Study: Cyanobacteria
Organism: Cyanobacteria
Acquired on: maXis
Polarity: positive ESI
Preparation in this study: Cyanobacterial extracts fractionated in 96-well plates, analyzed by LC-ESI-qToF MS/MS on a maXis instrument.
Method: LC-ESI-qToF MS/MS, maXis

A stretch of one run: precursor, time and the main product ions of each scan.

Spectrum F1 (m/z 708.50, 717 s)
(708.51 972)
(666.47 61)
(665.46 96)
(664.46 265)
(663.45 774)
(608.40 76)
(607.39 183)
(553.34 48)
(552.33 276)
(551.33 472)
(497.27 91)
(496.27 393)
(495.27 999)
(494.18 40)
(440.21 97)
(439.20 270)
(383.14 72)
(226.95 111)
(219.18 42)

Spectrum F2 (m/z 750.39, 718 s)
(748.48 77)
(712.38 212)
(711.38 559)
(710.38 412)
(709.38 843)
(707.78 48)
(696.46 46)
(693.34 120)
(687.44 61)
(686.44 263)
(685.44 999)
(685.18 98)
(684.89 48)
(655.39 54)
(619.07 51)
(614.44 48)
(499.91 46)
(496.26 47)
(422.46 48)
(419.24 45)
(409.22 51)
(387.22 46)
(361.62 43)
(252.91 43)
(233.50 51)
(226.95 115)
(200.01 46)
(158.96 51)

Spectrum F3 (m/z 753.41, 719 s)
(753.54 62)
(753.43 153)
(751.52 51)
(749.54 72)
(729.43 62)
(726.45 51)
(713.38 79)
(712.39 238)
(711.45 49)
(711.38 479)
(710.38 479)
(709.38 328)
(709.13 62)
(703.38 58)
(693.93 49)
(687.44 135)
(686.43 480)
(685.44 999)
(685.30 58)
(681.60 49)
(678.77 51)
(653.32 46)
(640.47 57)
(524.24 46)
(521.21 47)
(492.25 53)
(430.92 47)
(226.96 86)

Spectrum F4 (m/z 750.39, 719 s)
(747.88 67)
(713.41 61)
(712.38 328)
(711.38 407)
(710.38 425)
(709.38 909)
(694.36 53)
(687.44 123)
(686.44 452)
(685.67 54)
(685.44 999)
(663.45 61)
(613.98 57)
(582.87 61)
(542.92 79)
(541.25 54)
(521.32 54)
(511.36 57)
(495.27 52)
(434.40 54)
(405.52 52)
(383.22 69)
(373.84 53)
(362.93 56)
(345.13 64)
(244.94 63)
(226.95 132)
(48.67 59)

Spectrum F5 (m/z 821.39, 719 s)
(821.59 119)
(821.55 84)
(818.62 86)
(786.62 84)
(750.28 79)
(705.45 84)
(687.44 315)
(686.44 442)
(685.43 999)
(682.91 92)
(657.50 81)
(553.39 86)
(477.28 90)
(329.24 86)
(226.95 236)
(164.14 81)
(163.13 92)
(162.98 90)
(162.14 139)
(162.11 84)
(161.11 152)
(159.16 79)
(158.97 161)
(158.10 86)
(157.10 97)
(157.08 101)
(155.13 105)
(77.64 95)

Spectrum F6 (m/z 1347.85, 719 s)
(1347.90 169)
(1347.75 80)
(1306.34 80)
(1275.84 93)
(1179.81 89)
(1013.20 76)
(974.83 122)
(926.37 95)
(871.85 97)
(804.76 89)
(745.68 91)
(703.89 85)
(702.88 114)
(688.44 116)
(687.45 237)
(686.44 334)
(685.44 999)
(664.01 78)
(599.87 97)
(587.73 99)
(566.95 76)
(566.88 175)
(498.91 109)
(430.92 289)
(420.24 76)
(226.95 145)
(183.95 91)
(158.96 85)

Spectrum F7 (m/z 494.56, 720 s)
(494.57 999)
(494.47 15)
(494.25 12)
(492.45 31)
(490.13 15)
(484.35 15)
(479.32 13)
(454.03 12)
(418.16 13)
(383.00 17)
(373.71 12)
(362.93 21)
(339.56 18)
(297.33 14)
(297.18 14)
(289.10 12)
(279.74 12)
(271.32 17)
(269.30 14)
(269.04 13)
(243.59 13)
(242.28 28)
(240.28 13)
(226.95 118)
(216.93 14)
(212.10 12)
(158.97 14)
(111.12 13)

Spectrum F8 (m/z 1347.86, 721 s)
(1347.87 217)
(1347.74 71)
(1140.71 73)
(1074.78 79)
(885.82 91)
(820.60 71)
(819.77 83)
(815.17 75)
(770.86 67)
(755.84 91)
(704.60 95)
(702.88 231)
(697.04 87)
(687.43 246)
(686.44 360)
(685.60 89)
(685.44 999)
(646.82 77)
(634.93 122)
(634.87 79)
(499.90 73)
(472.91 75)
(470.92 91)
(430.92 211)
(376.22 77)
(364.94 83)
(362.95 124)
(226.95 148)

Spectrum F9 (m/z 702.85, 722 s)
(699.49 132)
(685.41 58)
(663.45 225)
(644.37 68)
(607.72 67)
(567.90 70)
(566.89 249)
(551.33 120)
(545.31 62)
(498.91 81)
(495.27 169)
(439.21 112)
(430.91 688)
(403.24 62)
(388.85 59)
(374.20 64)
(367.81 71)
(362.93 240)
(360.95 61)
(346.17 78)
(298.92 64)
(294.97 65)
(226.95 999)
(218.92 92)
(181.94 64)
(158.96 654)
(127.75 78)
(60.21 65)

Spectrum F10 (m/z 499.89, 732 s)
(499.51 53)
(497.78 47)
(497.57 71)
(497.32 66)
(496.57 266)
(456.83 43)
(430.90 40)
(386.24 44)
(366.50 43)
(362.92 153)
(296.95 43)
(294.95 73)
(229.47 41)
(227.96 49)
(226.95 999)
(184.89 40)
(158.97 153)
(97.09 59)

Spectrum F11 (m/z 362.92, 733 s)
(363.29 66)
(363.24 74)
(363.18 40)
(361.23 90)
(361.14 46)
(309.18 43)
(298.19 43)
(227.96 41)
(226.95 999)
(223.12 41)
(207.10 40)
(186.13 51)
(183.96 69)
(159.97 51)
(158.96 598)
(128.52 42)
(127.45 43)
(84.13 43)
(80.35 45)

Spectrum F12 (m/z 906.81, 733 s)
(867.80 110)
(843.75 92)
(839.48 134)
(838.83 127)
(838.66 143)
(837.66 191)
(770.85 492)
(769.88 114)
(703.86 101)
(702.87 125)
(635.90 222)
(634.87 230)
(584.26 116)
(566.88 290)
(499.91 90)
(498.95 101)
(498.90 125)
(434.88 99)
(431.92 103)
(430.92 358)
(365.31 99)
(362.93 296)
(294.93 173)
(249.14 162)
(227.95 97)
(226.95 999)
(158.96 103)
(51.11 114)

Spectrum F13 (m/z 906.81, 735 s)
(840.51 70)
(839.43 62)
(838.83 70)
(838.66 107)
(837.66 91)
(771.85 77)
(770.85 151)
(703.85 61)
(702.86 179)
(634.87 152)
(610.87 55)
(584.25 54)
(566.88 79)
(563.73 56)
(498.90 79)
(430.91 215)
(379.91 54)
(362.93 207)
(352.96 60)
(294.94 117)
(226.95 999)
(216.92 55)
(207.91 66)
(185.15 57)
(179.70 66)
(158.96 65)
(156.98 71)
(114.99 56)

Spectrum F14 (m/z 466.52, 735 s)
(466.53 999)
(464.73 55)
(464.28 70)
(463.27 67)
(392.79 70)
(377.02 63)
(357.18 62)
(347.03 49)
(332.99 59)
(327.51 57)
(321.77 62)
(288.00 50)
(264.93 66)
(242.28 70)
(230.91 50)
(229.95 71)
(229.26 57)
(227.94 59)
(226.95 66)
(198.97 52)

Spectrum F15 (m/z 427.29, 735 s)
(427.31 81)
(425.27 48)
(425.21 61)
(384.19 77)
(366.22 69)
(362.92 122)
(359.96 74)
(336.70 59)
(327.20 69)
(311.29 124)
(294.94 124)
(227.02 59)
(226.95 999)
(219.10 59)
(187.02 59)
(186.18 66)
(158.96 269)
(135.48 64)
(90.98 68)

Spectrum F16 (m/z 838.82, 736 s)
(834.88 59)
(802.81 68)
(771.89 62)
(771.85 64)
(770.85 90)
(703.86 59)
(702.86 273)
(634.88 147)
(625.53 59)
(612.31 59)
(567.88 87)
(566.88 289)
(498.90 182)
(430.92 290)
(366.90 68)
(362.92 202)
(357.90 60)
(309.03 59)
(294.94 109)
(227.96 70)
(226.95 999)
(226.12 66)
(216.18 57)
(181.17 74)
(158.96 59)
(60.40 60)
(51.28 70)
(49.17 68)

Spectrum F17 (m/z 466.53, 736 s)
(466.81 53)
(466.53 999)
(466.41 60)
(466.34 60)
(466.23 38)
(464.51 82)
(463.41 52)
(445.28 51)
(438.58 60)
(420.37 52)
(401.15 56)
(377.02 57)
(363.22 51)
(318.04 67)
(307.86 51)
(264.96 52)
(262.86 63)
(257.28 83)
(255.28 55)
(249.94 52)
(242.28 56)
(228.95 44)
(226.96 119)
(219.19 67)
(215.74 63)
(158.96 51)
(157.58 49)
(85.83 57)

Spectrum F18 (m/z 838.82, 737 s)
(777.07 54)
(770.86 224)
(702.86 228)
(635.89 68)
(634.88 140)
(612.32 65)
(585.44 65)
(584.24 61)
(566.89 405)
(552.36 61)
(500.91 68)
(498.90 224)
(431.91 77)
(430.91 216)
(423.87 57)
(362.92 276)
(294.93 60)
(292.96 57)
(289.20 77)
(265.97 68)
(243.95 53)
(226.95 999)
(200.96 58)
(192.21 56)
(176.14 78)
(158.96 122)
(75.93 57)
(52.88 60)

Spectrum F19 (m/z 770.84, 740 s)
(768.75 57)
(700.32 57)
(634.88 318)
(567.90 75)
(566.89 346)
(498.96 74)
(498.90 338)
(498.32 60)
(496.93 78)
(490.86 62)
(465.86 81)
(432.91 62)
(430.91 319)
(364.92 70)
(362.93 315)
(335.28 55)
(300.89 77)
(294.94 57)
(235.13 65)
(232.56 62)
(227.97 84)
(226.95 999)
(211.24 67)
(172.22 61)
(158.96 331)
(121.40 78)
(98.69 64)
(71.72 58)

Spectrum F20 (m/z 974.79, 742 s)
(906.82 117)
(847.05 102)
(839.86 122)
(839.49 128)
(838.83 226)
(838.64 102)
(774.34 117)
(770.85 269)
(703.86 107)
(702.87 216)
(685.48 105)
(566.88 173)
(498.90 175)
(494.56 164)
(466.53 109)
(447.91 100)
(430.91 237)
(366.76 130)
(363.11 102)
(362.93 461)
(357.11 98)
(347.03 100)
(338.01 107)
(294.94 312)
(292.97 109)
(227.95 173)
(226.95 999)
(158.97 117)

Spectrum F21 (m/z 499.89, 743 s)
(498.30 43)
(497.57 67)
(497.32 46)
(496.57 159)
(484.62 49)
(466.32 46)
(388.85 49)
(364.93 41)
(362.93 262)
(294.94 104)
(291.10 43)
(227.96 60)
(226.95 999)
(184.89 73)
(171.92 44)
(158.96 207)
(139.27 43)
(112.48 46)
(90.98 51)
(55.17 41)

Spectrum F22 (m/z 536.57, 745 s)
(536.58 999)
(536.45 42)
(534.65 49)
(534.56 84)
(534.32 38)
(533.58 45)
(533.35 40)
(531.12 56)
(518.40 41)
(508.81 47)
(494.98 42)
(493.01 41)
(479.10 42)
(401.95 42)
(368.82 42)
(362.94 51)
(337.81 43)
(322.24 38)
(318.79 38)
(284.29 130)
(267.07 39)
(257.10 42)
(256.27 47)
(254.29 46)
(226.96 57)
(198.23 44)
(158.96 39)
(100.08 50)

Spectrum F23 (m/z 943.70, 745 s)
(943.71 999)
(924.52 90)
(906.78 100)
(879.45 108)
(831.59 252)
(778.63 106)
(673.86 100)
(641.56 96)
(634.88 117)
(589.34 92)
(488.82 94)
(466.53 92)
(461.34 96)
(430.92 219)
(371.16 142)
(369.24 92)
(362.92 280)
(308.09 102)
(294.94 134)
(293.14 111)
(277.15 90)
(258.90 98)
(227.96 209)
(226.95 396)
(193.75 92)
(177.68 115)
(158.96 88)
(118.12 98)

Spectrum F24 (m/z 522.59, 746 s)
(522.66 42)
(522.60 999)
(520.85 31)
(520.57 68)
(504.47 32)
(488.84 29)
(481.51 43)
(480.51 115)
(479.88 35)
(447.08 28)
(430.91 51)
(385.18 32)
(362.93 46)
(360.24 33)
(330.85 48)
(320.86 30)
(317.91 29)
(284.29 38)
(271.31 32)
(270.31 70)
(256.27 29)
(252.88 41)
(226.95 75)
(218.34 30)
(184.88 53)
(158.96 29)
(144.98 30)
(135.00 30)

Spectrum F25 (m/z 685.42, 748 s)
(685.60 35)
(685.43 999)
(685.25 42)
(682.64 34)
(682.54 29)
(556.79 30)
(515.75 31)
(512.58 39)
(497.00 33)
(481.77 43)
(446.34 58)
(430.91 35)
(363.94 30)
(362.92 61)
(352.71 38)
(312.91 38)
(297.27 34)
(272.69 34)
(229.58 30)
(226.95 128)
(218.92 38)
(216.27 30)
(213.63 31)
(200.95 30)
(173.15 36)
(158.96 37)
(156.99 36)
(122.94 32)

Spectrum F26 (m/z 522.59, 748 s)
(522.60 999)
(520.55 35)
(520.46 33)
(519.82 54)
(507.27 45)
(492.34 52)
(492.10 44)
(488.32 54)
(480.51 232)
(464.53 41)
(463.88 41)
(445.86 61)
(395.22 45)
(394.83 40)
(394.34 38)
(390.85 36)
(388.84 47)
(387.24 40)
(330.85 40)
(324.60 40)
(271.32 37)
(270.31 105)
(254.28 43)
(229.60 40)
(226.96 125)
(185.89 52)
(184.89 53)

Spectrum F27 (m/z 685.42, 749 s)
(685.43 999)
(683.52 43)
(683.41 43)
(681.99 43)
(681.90 46)
(680.89 70)
(619.52 52)
(614.33 43)
(613.38 46)
(527.81 66)
(500.52 57)
(497.27 48)
(378.91 52)
(362.96 42)
(346.77 66)
(346.14 42)
(345.98 56)
(292.03 61)
(275.09 47)
(226.96 47)
(201.04 42)
(200.95 43)
(158.96 45)
(158.79 57)
(152.12 42)
(122.13 65)
(118.13 43)
(90.00 49)

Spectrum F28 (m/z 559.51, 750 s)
(559.52 999)
(559.44 70)
(559.39 261)
(559.33 67)
(557.45 67)
(556.40 60)
(522.99 88)
(517.49 70)
(493.12 54)
(489.87 78)
(434.88 83)
(434.42 76)
(422.89 61)
(420.88 74)
(412.58 67)
(403.33 67)
(354.89 74)
(352.89 81)
(333.12 69)
(331.09 65)
(330.85 128)
(286.90 92)
(240.91 63)
(226.95 272)
(220.93 74)
(158.96 79)
